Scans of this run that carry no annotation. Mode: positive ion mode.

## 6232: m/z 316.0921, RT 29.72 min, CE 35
               m/z (Th)    relative abundance %
-----------------------------------------------
               298.3611                     100
               270.1927                      68
               275.0608                      62
               273.2939                      62
               297.3321                      55
               288.1006                      37
               216.0630                      34
               244.1122                      33
               274.3052                      28
               300.0917                      24

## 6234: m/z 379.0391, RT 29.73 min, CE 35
               m/z (Th)    relative abundance %
-----------------------------------------------
               311.0347                     100
               310.1217                      42

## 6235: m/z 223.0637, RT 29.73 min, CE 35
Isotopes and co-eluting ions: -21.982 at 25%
               m/z (Th)    relative abundance %
-----------------------------------------------
               207.0137                     100
               208.9703                       8

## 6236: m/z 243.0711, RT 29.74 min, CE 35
               m/z (Th)    relative abundance %
-----------------------------------------------
               202.0233                     100
               225.1490                      65
               228.0620                      63
               199.0384                      54
               235.1657                      34
               169.1223                      29
               222.0324                      28
               211.2227                      21
               204.9030                      21
               213.2413                      20

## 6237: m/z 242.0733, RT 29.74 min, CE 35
               m/z (Th)    relative abundance %
-----------------------------------------------
               224.1767                     100
               204.1472                      86
               196.0467                      27
               200.0930                      24
               206.2068                      23
               198.0185                      18
               214.0302                      17
               201.0885                      16
               138.1564                      13
               225.0775                      13

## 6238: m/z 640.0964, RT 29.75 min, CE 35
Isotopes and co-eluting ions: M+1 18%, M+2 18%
               m/z (Th)    relative abundance %
-----------------------------------------------
               413.0104                     100
               621.8133                      64
               348.2377                       9
               443.8777                       7
               510.9485                       6
               509.8450                       5
               484.0474                       5
               219.1757                       4
               380.0930                       3
               251.1209                       3

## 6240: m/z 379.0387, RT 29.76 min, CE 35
               m/z (Th)    relative abundance %
-----------------------------------------------
               310.9539                     100
               310.0460                      35

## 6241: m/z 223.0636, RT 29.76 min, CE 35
               m/z (Th)    relative abundance %
-----------------------------------------------
               207.0648                     100
               209.0412                       7

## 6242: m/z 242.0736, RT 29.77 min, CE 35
               m/z (Th)    relative abundance %
-----------------------------------------------
               200.9605                     100
               224.2344                      62
               206.0509                      42
               213.9645                      39
               168.1476                      38
               204.1097                      37
               197.9542                      28
               210.1410                      27
               182.1732                      27
               199.0025                      26

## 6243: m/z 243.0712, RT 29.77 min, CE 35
               m/z (Th)    relative abundance %
-----------------------------------------------
               225.1138                     100
               199.1362                      80
               202.0468                      47
               228.2614                      24
               234.1852                      24
               222.1922                      20
               186.9109                      14
               185.0976                      13
               171.2118                      12
               102.1270                      11

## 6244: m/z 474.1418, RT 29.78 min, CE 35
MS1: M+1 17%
               m/z (Th)    relative abundance %
-----------------------------------------------
               432.9309                     100
               386.0117                      92
               458.1312                      43
               385.0613                      37
               386.9652                      34
               427.9346                      30
               456.3095                      15
               403.8748                      13
               388.0669                      12
               459.0829                       8

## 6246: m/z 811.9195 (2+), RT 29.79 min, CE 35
               m/z (Th)    relative abundance %
-----------------------------------------------
               736.7753                     100
               680.2501                      48
               737.5020                      48
               788.5797                      25
               681.0266                      23
              1165.6188                      20
               666.2119                      13
               722.8553                      13
               793.6403                      11
              1166.5059                       9

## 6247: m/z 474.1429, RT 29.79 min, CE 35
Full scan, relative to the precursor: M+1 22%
               m/z (Th)    relative abundance %
-----------------------------------------------
               432.9027                     100
               385.9464                      78
               458.0719                      55
               385.1013                      35
               386.9787                      33
               428.0448                      27
               456.0804                      19
               403.9928                      18
               464.7882                       9
               402.6603                       7

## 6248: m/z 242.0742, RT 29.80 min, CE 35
               m/z (Th)    relative abundance %
-----------------------------------------------
               224.2113                     100
               233.0058                      79
               201.1107                      71
               223.2758                      32
               186.0504                      28
               206.0149                      27
               227.0892                      24
               203.9716                      23
               184.0643                      18
               124.0732                      18

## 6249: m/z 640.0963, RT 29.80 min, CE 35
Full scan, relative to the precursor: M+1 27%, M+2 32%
               m/z (Th)    relative abundance %
-----------------------------------------------
               413.0034                     100
               621.8713                      38
               348.0243                       6
               483.9629                       5
               444.0047                       5
               510.8859                       5
               219.1733                       3
               509.7786                       2

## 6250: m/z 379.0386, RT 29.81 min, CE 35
               m/z (Th)    relative abundance %
-----------------------------------------------
               310.9675                     100
               309.9986                      32

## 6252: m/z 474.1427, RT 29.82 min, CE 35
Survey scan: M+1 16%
               m/z (Th)    relative abundance %
-----------------------------------------------
               432.9666                     100
               386.0480                      98
               384.9508                      45
               458.0721                      45
               387.0796                      35
               428.0988                      23
               458.9904                      20
               456.0443                      17
               388.0871                      16
               403.3891                       7

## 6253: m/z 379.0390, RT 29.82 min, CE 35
               m/z (Th)    relative abundance %
-----------------------------------------------
               310.9743                     100
               310.0059                      30

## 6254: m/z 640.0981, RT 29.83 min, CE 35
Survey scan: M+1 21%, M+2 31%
               m/z (Th)    relative abundance %
-----------------------------------------------
               413.0447                     100
               621.8079                      35
               348.1467                       8
               443.9463                       7
               484.0473                       4
               219.1600                       3
               510.7957                       3
               509.8866                       3
               380.1183                       2
               414.0903                       2

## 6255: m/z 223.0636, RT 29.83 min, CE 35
               m/z (Th)    relative abundance %
-----------------------------------------------
               207.0385                     100
               208.9623                       7

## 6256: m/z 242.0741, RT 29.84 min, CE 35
               m/z (Th)    relative abundance %
-----------------------------------------------
               224.2661                     100
               201.0768                      57
               196.1603                      38
               197.7866                      35
               203.9798                      34
               157.1380                      32
               225.2704                      27
               223.0401                      26
               170.0203                      24
               206.1492                      21

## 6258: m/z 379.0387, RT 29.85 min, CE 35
               m/z (Th)    relative abundance %
-----------------------------------------------
               310.9633                     100
               309.9829                      35

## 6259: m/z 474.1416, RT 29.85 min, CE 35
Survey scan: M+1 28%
               m/z (Th)    relative abundance %
-----------------------------------------------
               386.0412                     100
               432.9427                      63
               458.0320                      54
               385.0734                      41
               387.1740                      27
               428.0880                      25
               456.3006                      15
               403.7857                      13
               402.8752                       9
               437.5382                       6

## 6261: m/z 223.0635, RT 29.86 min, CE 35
               m/z (Th)    relative abundance %
-----------------------------------------------
               207.0601                     100
               208.9769                       8

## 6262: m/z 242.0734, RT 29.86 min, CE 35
               m/z (Th)    relative abundance %
-----------------------------------------------
               201.1054                     100
               223.8570                      60
               156.9563                      34
               206.0890                      29
               204.1392                      29
               198.1777                      26
               218.9665                      18
                93.0574                      13
               233.1014                      11
               186.0585                      11

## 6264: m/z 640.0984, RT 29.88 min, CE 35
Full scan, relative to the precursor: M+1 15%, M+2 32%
               m/z (Th)    relative abundance %
-----------------------------------------------
               413.0128                     100
               621.7951                      22
               443.8936                       9
               348.1265                       7
               484.0070                       6
               510.1750                       3
               219.1334                       3
               510.9847                       3
               283.8502                       2
               454.0473                       2

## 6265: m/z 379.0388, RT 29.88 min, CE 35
               m/z (Th)    relative abundance %
-----------------------------------------------
               310.9466                     100
               309.9860                      32

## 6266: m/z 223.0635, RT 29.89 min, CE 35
               m/z (Th)    relative abundance %
-----------------------------------------------
               207.1043                     100
               209.0258                       8

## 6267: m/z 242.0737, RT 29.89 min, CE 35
               m/z (Th)    relative abundance %
-----------------------------------------------
               214.1313                     100
               201.0296                      68
               168.1311                      54
               197.9304                      35
               169.1877                      35
               185.1854                      33
               200.1868                      28
               155.8931                      28
               177.0014                      28
               204.1897                      27

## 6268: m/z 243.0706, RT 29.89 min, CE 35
               m/z (Th)    relative abundance %
-----------------------------------------------
               225.1698                     100
               201.9964                      88
               214.9421                      57
               199.1855                      35
               235.7633                      25
               232.8447                      20
                88.0308                      20
               130.0974                      20
               234.0452                      20
               204.8911                      19

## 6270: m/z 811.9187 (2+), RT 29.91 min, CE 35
               m/z (Th)    relative abundance %
-----------------------------------------------
               736.7975                     100
               680.3085                      59
               737.5147                      40
               788.5130                      23
              1165.5078                      20
               681.1281                      18
               723.0006                      15
               666.2300                      13
               802.1642                      10
               794.0432                      10

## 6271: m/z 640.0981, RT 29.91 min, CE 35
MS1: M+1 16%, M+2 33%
               m/z (Th)    relative abundance %
-----------------------------------------------
               412.9821                     100
               621.9542                      15
               443.9287                       7
               348.1424                       6
               484.0045                       5
               501.8656                       2
               413.8110                       2
               380.0638                       2
               613.2863                       2

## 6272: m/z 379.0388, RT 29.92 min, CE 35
               m/z (Th)    relative abundance %
-----------------------------------------------
               310.9860                     100
               309.9993                      32

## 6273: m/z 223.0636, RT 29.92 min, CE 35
               m/z (Th)    relative abundance %
-----------------------------------------------
               207.0559                     100
               209.0616                       8

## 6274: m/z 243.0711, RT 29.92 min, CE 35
               m/z (Th)    relative abundance %
-----------------------------------------------
               235.1675                     100
               215.0555                      91
               201.9771                      50
               198.8318                      48
               169.0925                      39
               201.2201                      39
               197.0004                      35
               187.1266                      24
               184.9599                      21
               203.0636                      17

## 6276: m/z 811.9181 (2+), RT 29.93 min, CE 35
               m/z (Th)    relative abundance %
-----------------------------------------------
               736.9969                     100
               680.4135                      48
               788.6630                      18
              1165.6263                      15
               722.9918                      14
               737.9399                      11
              1164.7563                       9
               666.2103                       9
               802.2144                       9
               793.6147                       6

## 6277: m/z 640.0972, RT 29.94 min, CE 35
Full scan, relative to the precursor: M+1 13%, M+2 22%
               m/z (Th)    relative abundance %
-----------------------------------------------
               413.0123                     100
               621.7568                      25
               348.1161                       8
               443.9931                       7
               484.0610                       6
               219.1320                       2
               510.8456                       2
               510.0196                       2
               414.1437                       2
               613.1586                       2

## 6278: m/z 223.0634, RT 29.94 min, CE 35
               m/z (Th)    relative abundance %
-----------------------------------------------
               207.0174                     100
               209.0208                       8

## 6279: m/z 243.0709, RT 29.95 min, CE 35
               m/z (Th)    relative abundance %
-----------------------------------------------
               211.1903                     100
               202.0816                      81
               199.0484                      59
               224.7512                      46
                75.0515                      23
               130.0898                      20
               215.2590                      19
               165.1169                      18
               144.9826                      17
               137.0762                      14

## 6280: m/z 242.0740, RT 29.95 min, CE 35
               m/z (Th)    relative abundance %
-----------------------------------------------
               224.0771                     100
               201.0175                      39
               239.1001                      23
               200.1191                      22
               218.8047                      22
               206.0151                      21
               220.0974                      16
               185.0267                      15
               223.0925                      12
               227.1920                      11

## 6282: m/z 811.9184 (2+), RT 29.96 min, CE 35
               m/z (Th)    relative abundance %
-----------------------------------------------
               736.7940                     100
               680.2660                      51
               737.5663                      47
               788.5602                      27
               681.0349                      20
              1165.5352                      18
               722.8194                      13
               666.2063                      13
               802.1804                      12
              1066.4478                       9

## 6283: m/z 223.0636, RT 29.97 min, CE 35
               m/z (Th)    relative abundance %
-----------------------------------------------
               207.0636                     100
               208.9862                       7

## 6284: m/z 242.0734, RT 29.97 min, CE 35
               m/z (Th)    relative abundance %
-----------------------------------------------
               224.2581                     100
               201.0863                      44
               214.0020                      28
               233.1244                      27
               198.9464                      20
               206.2027                      17
               220.8629                      17
               203.9014                      16
               222.9686                      15
               200.2296                      14

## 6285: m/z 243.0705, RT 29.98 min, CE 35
               m/z (Th)    relative abundance %
-----------------------------------------------
               225.1501                     100
               201.9546                      80
               234.9335                      66
               233.7802                      55
               199.1361                      37
               235.7604                      28
               211.2397                      19
               215.1265                      17
               211.9399                      14
               213.2020                      13

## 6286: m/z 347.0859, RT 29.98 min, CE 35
               m/z (Th)    relative abundance %
-----------------------------------------------
               329.0358                     100
               328.3545                      94
               301.1117                      77
               304.7121                      38
               321.9991                      35
               216.9924                      26
               331.1746                      25
               332.1924                      24
               319.2172                      23
               276.2135                      22

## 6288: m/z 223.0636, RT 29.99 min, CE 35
               m/z (Th)    relative abundance %
-----------------------------------------------
               207.0305                     100
               208.9859                       8

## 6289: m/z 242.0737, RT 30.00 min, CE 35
               m/z (Th)    relative abundance %
-----------------------------------------------
               224.0681                     100
               233.7759                      39
               214.0927                      34
               195.9128                      33
               201.0856                      32
               167.0236                      30
               205.9509                      29
               205.1260                      27
               230.0696                      26
               137.8302                      24

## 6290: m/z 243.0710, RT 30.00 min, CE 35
               m/z (Th)    relative abundance %
-----------------------------------------------
               235.0827                     100
               225.0793                      79
               201.9538                      39
               222.0712                      37
               187.0611                      23
               197.7955                      21
               196.8238                      21
               201.0521                      19
               140.0029                      12
                87.9851                      12

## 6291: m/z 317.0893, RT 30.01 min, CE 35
               m/z (Th)    relative abundance %
-----------------------------------------------
               299.1768                     100
               271.1671                      89
               298.1970                      46
               300.8444                      45
               261.0650                      35
               272.9946                      29
               275.2060                      26
               275.9499                      26
               272.1030                      24
               163.1846                      23

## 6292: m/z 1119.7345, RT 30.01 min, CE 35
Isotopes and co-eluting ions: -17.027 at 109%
               m/z (Th)    relative abundance %
-----------------------------------------------
              1097.2330                     100
              1090.3376                      55
               796.5939                      24
               725.5187                      23
               910.4104                      20
               895.8262                      19
              1083.8193                      17
              1027.1863                      16
               980.6024                      13
               569.0507                      13

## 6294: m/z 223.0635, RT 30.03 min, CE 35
               m/z (Th)    relative abundance %
-----------------------------------------------
               207.0547                     100
               209.0199                       7

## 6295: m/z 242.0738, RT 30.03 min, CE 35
               m/z (Th)    relative abundance %
-----------------------------------------------
               200.9224                     100
               224.2251                      75
               167.9834                      40
               214.1997                      28
               204.1454                      28
               232.8704                      27
               225.2094                      23
               185.1074                      21
               197.2489                      20
               196.0684                      18

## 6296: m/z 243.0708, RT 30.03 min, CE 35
               m/z (Th)    relative abundance %
-----------------------------------------------
               201.8754                     100
               225.2809                      49
               234.8968                      23
               177.2192                      20
               233.9214                      19
               199.1314                      17
               173.0424                      10
               213.0849                      10
               227.1153                      10
               189.9609                       8

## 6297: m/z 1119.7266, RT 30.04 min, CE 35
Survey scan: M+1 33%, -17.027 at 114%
               m/z (Th)    relative abundance %
-----------------------------------------------
               956.6138                     100
              1078.8368                      33
               794.9565                      28
               441.2750                      23
               685.3774                      21
              1050.0430                      20
               784.2435                      20
              1070.2534                      18
               929.6792                      18
               625.4038                      18

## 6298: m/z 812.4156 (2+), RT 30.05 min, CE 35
               m/z (Th)    relative abundance %
-----------------------------------------------
               737.6130                     100
               736.8547                      49
               681.1027                      39
               680.3891                      28
              1166.5309                      16
               788.8671                      16
               789.5370                      13
               723.5377                      12
               802.6656                      12
               666.7850                      11

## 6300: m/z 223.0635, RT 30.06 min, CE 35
               m/z (Th)    relative abundance %
-----------------------------------------------
               207.0723                     100
               208.9947                       8

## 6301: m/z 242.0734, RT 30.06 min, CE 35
               m/z (Th)    relative abundance %
-----------------------------------------------
               224.2455                     100
               200.9252                      87
               213.9008                      45
               206.1171                      41
               175.8831                      32
               204.0875                      31
               225.2337                      30
               168.9071                      22
               227.1654                      22
               218.9795                      21

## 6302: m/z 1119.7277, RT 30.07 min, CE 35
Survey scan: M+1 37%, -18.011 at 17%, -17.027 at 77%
               m/z (Th)    relative abundance %
-----------------------------------------------
              1101.2505                     100
               877.5824                      80
               957.4236                      35
               735.3985                      33
               996.9158                      11

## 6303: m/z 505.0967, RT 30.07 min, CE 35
               m/z (Th)    relative abundance %
-----------------------------------------------
               473.1051                     100
               488.9606                      59
               487.1335                      35
               283.0035                       6
               486.4391                       4
               413.0859                       4
               265.1040                       2

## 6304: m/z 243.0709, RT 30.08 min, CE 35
               m/z (Th)    relative abundance %
-----------------------------------------------
               225.1261                     100
               234.1889                      73
               202.0746                      62
               199.0389                      28
               169.1418                      26
               101.9555                      24
               205.0883                      22
               214.8101                      19
               181.1318                      17
               145.1592                      15

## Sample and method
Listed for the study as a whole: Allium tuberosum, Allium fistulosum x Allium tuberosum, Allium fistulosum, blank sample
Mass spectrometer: LTQ-FT (Thermo Fisher Scientific)
This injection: organism: Allium fistulosum; cultivar: Nissatonegi; tissue: leaf
Project: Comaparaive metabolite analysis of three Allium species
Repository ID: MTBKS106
